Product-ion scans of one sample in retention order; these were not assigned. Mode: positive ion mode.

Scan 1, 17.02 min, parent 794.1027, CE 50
over 50%: 463.4164.

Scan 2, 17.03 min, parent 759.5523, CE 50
over 50%: 569.3001	654.3613.

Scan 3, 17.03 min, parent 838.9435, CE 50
over 50%: 110.0712. 20 to 50%: 120.0809	129.1024. 5 to 20%: 520.9047.

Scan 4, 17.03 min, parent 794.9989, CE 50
over 50%: 84.0807	110.0714	345.3615	461.5549. 20 to 50%: 153.0604	267.8510.

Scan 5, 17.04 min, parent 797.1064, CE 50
over 50%: 553.3126	654.3556	767.4417. 20 to 50%: 400.1617	441.1919	445.2071	466.2771	467.1888	484.2833	524.2487	538.2217	546.2636	593.3304	620.8473	636.8531	637.3296	655.3561	693.3831	726.3928	749.4385	768.4477	797.1011.

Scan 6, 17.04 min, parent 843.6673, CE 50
over 50%: 654.3626	767.4410. 20 to 50%: 417.2157	445.2059	553.3114	736.4142	810.8397.

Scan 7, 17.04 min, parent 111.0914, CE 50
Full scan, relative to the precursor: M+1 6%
over 50%: 111.0916. 20 to 50%: 70.0651.

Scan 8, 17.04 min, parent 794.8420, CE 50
over 50%: 86.0961	110.0714	652.3130. 20 to 50%: 106.9996	304.0791	315.0484.

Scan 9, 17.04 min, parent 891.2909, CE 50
over 50%: 654.3544	655.3600	767.4380. 20 to 50%: 467.1897	476.2603	484.2835	524.2489	553.3112	554.2885	637.3342	693.3876	736.3950	749.4401	750.4390	768.4465	772.4254	773.4185	807.4316	813.4188	820.4844	866.5133	870.4672.

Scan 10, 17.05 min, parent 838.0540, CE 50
over 50%: 110.0714. 20 to 50%: 91.9754	638.4845	710.5653.

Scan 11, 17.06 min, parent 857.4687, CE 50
over 50%: 410.5153	695.2513	789.9706.

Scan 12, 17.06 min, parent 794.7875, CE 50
over 50%: 86.0969	152.8830	185.9510	343.2634.

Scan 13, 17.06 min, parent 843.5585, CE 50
over 50%: 553.3104	575.3785	654.3528	767.4510	768.4454.

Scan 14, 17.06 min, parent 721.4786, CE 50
over 50%: 467.1917	527.7540	654.3623	719.0497.

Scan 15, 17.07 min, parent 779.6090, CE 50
over 50%: 1117.6034	3309.0630.

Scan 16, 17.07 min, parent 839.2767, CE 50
over 50%: 110.0713. 20 to 50%: 120.0811	129.1020. 5 to 20%: 184.1885.

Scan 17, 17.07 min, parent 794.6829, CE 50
over 50%: 86.0962	110.0711	120.0806	217.9436	314.1312	380.3329. 20 to 50%: 208.8603.

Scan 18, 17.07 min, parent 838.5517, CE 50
over 50%: 110.0711. 20 to 50%: 120.0809	129.1033. 5 to 20%: 419.7746.

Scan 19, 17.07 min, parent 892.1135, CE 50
over 50%: 654.3559	826.5316.

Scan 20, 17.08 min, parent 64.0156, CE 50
over 50%: 50.8449	60.6911.

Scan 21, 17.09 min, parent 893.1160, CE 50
over 50%: 654.3578	767.4459. 20 to 50%: 524.9645	554.2875	569.2693	637.3322.

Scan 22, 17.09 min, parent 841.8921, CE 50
over 50%: 553.3118	654.3587	767.4489. 20 to 50%: 466.2756	467.1888	497.2137	524.2459	538.2249	571.3157	636.8527	637.3319	655.3613	656.3699	726.3950	749.4347	768.4476	772.4242	772.9306	773.4277	820.4816	836.4322	839.4272.

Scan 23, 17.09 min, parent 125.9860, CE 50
over 50%: 84.9599	108.0443. 20 to 50%: 40.0490	59.0693.

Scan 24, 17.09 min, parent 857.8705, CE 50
over 50%: 855.0152.

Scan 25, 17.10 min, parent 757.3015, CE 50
over 50%: 654.3594. 20 to 50%: 475.2034	476.2530	520.0253	524.2578	538.2269	553.3083	567.1708	611.3370	637.3307	656.3701	693.3924.

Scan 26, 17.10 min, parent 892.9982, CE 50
over 50%: 524.2454	553.3172	654.3643	655.3654	732.3778	767.4381	855.9711.

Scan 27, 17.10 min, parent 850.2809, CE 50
over 50%: 556.4629	637.3239	850.2877.

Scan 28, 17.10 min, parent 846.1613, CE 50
over 50%: 654.3550.

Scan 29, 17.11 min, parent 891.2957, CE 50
over 50%: 553.3090	654.3555	767.4459. 20 to 50%: 400.1629	412.2197	441.1910	467.1883	524.2441	655.3625	656.3693	693.3832	749.4392	759.9111	768.4421	772.4210	773.4294	813.4240	820.4744	849.4714	854.4554	866.5063	867.5115.

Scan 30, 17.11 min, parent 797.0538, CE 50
over 50%: 553.3100	654.3543	767.4490. 20 to 50%: 453.2125	467.1885	538.2228	546.2606	554.2910	612.3773	637.3312	655.3624	656.3678	693.3852	726.3896	749.4500	750.4297	768.4415	772.4248	772.9233	775.4421	791.4097	795.4090.

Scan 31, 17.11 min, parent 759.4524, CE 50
over 50%: 654.3503	690.5728.

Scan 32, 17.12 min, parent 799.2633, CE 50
over 50%: 654.3624	767.4464. 20 to 50%: 687.8419.

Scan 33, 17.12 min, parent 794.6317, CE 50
over 50%: 84.0808	110.0713. 20 to 50%: 120.0815	279.9535	482.3204.

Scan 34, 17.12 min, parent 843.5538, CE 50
over 50%: 401.5495	405.2276	553.3067	654.3573	749.4545	767.4476	772.4465.

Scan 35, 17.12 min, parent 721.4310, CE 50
over 50%: 607.3452	608.3331	655.3716.

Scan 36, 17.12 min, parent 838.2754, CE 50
over 50%: 110.0717. 20 to 50%: 106.6684	120.0806	129.0661	195.4062	271.6154.

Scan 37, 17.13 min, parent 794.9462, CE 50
over 50%: 86.0093	86.0964	94.0865	129.1031	131.9405	341.1331.

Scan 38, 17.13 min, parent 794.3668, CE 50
over 50%: 84.0806	110.0715	459.7396	622.5607.

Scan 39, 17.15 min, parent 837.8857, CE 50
over 50%: 110.0716. 20 to 50%: 105.8927	116.0833	272.9861	528.6078.

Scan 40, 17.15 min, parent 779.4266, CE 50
over 50%: 638.1907.

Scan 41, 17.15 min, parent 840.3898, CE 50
over 50%: 476.2568	654.3605	767.4457. 20 to 50%: 417.0109	822.4142.

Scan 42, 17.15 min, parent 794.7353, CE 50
over 50%: 110.0706	129.1025. 20 to 50%: 98.9379	119.1595	654.2480.

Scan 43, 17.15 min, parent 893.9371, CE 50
over 50%: 427.4310	467.5221	654.3605	767.4350.

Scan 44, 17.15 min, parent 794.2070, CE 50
over 50%: 84.0810	86.0960	110.0715	129.1028	458.8998. 20 to 50%: 399.8555.

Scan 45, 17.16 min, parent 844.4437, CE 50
over 50%: 654.3557	767.4489.

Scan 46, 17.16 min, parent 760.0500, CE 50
over 50%: 547.2363	709.6074.

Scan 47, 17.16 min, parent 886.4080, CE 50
over 50%: 703.6306.

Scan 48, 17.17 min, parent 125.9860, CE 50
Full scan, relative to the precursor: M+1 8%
over 50%: 108.0452. 20 to 50%: 42.7966	45.4884.

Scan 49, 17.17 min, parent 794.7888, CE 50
over 50%: 84.0816	118.4103	121.6977	131.3068	148.6896	186.4330.

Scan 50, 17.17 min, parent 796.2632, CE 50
over 50%: 591.2402	616.3005	654.3522	788.9083.

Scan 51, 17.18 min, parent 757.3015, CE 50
over 50%: 654.3582. 20 to 50%: 467.1852	527.7955	538.2243	553.3058	554.2842	587.2930	607.9316	636.8447	637.3066	655.3607	693.3797	722.7039.

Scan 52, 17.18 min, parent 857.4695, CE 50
over 50%: 458.2853	548.0187	579.2131	695.3302	789.9744	790.4830	851.6516.

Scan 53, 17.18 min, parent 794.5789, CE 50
over 50%: 84.0806	110.0710	120.0817	129.1022	190.8544	365.7715.

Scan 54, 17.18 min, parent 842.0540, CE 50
over 50%: 654.3646	767.4468. 20 to 50%: 466.2733	467.1900	476.2633	524.2503	538.2278	553.3131	554.2809	621.3428	655.3619	726.3821	736.3885	749.4429	751.4167	768.4478	772.4194	772.9349	775.4358	795.4145	813.4274	820.4879.

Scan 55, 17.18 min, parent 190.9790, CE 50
over 50%: 105.9632. 20 to 50%: 47.1627	58.0968	77.1089	94.6481	186.6616.

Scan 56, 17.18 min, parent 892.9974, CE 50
over 50%: 654.3583	767.4411	867.5079	889.4699. 20 to 50%: 442.6176	726.4000	768.4476.

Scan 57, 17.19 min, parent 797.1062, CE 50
over 50%: 553.3105	654.3624	767.4408. 20 to 50%: 466.2787	467.1876	497.2167	524.2475	538.2250	554.2858	599.3410	637.3220	655.3636	656.3669	656.8745	726.3870	728.9113	742.4139	749.4387	768.4415	772.4299	791.4133	795.4121.

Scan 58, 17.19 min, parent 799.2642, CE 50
over 50%: 654.3587	767.4480.

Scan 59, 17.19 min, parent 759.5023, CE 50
over 50%: 654.3575. 20 to 50%: 454.5433	477.2618	553.3101.

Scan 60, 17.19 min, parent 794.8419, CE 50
over 50%: 94.6374	110.0714	136.2571	228.4268	607.2369.

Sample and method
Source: Homo sapiens (uninfected)
Acquired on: Thermo Orbitrap Exploris 240
Sample: health: uninfected; material: red blood cells; dose: 41 µM; time: 12 h; chromatography: HILIC; Atlantis Premier BEH Z-HILIC (100 x 2.1mm, 1.7um)
Project: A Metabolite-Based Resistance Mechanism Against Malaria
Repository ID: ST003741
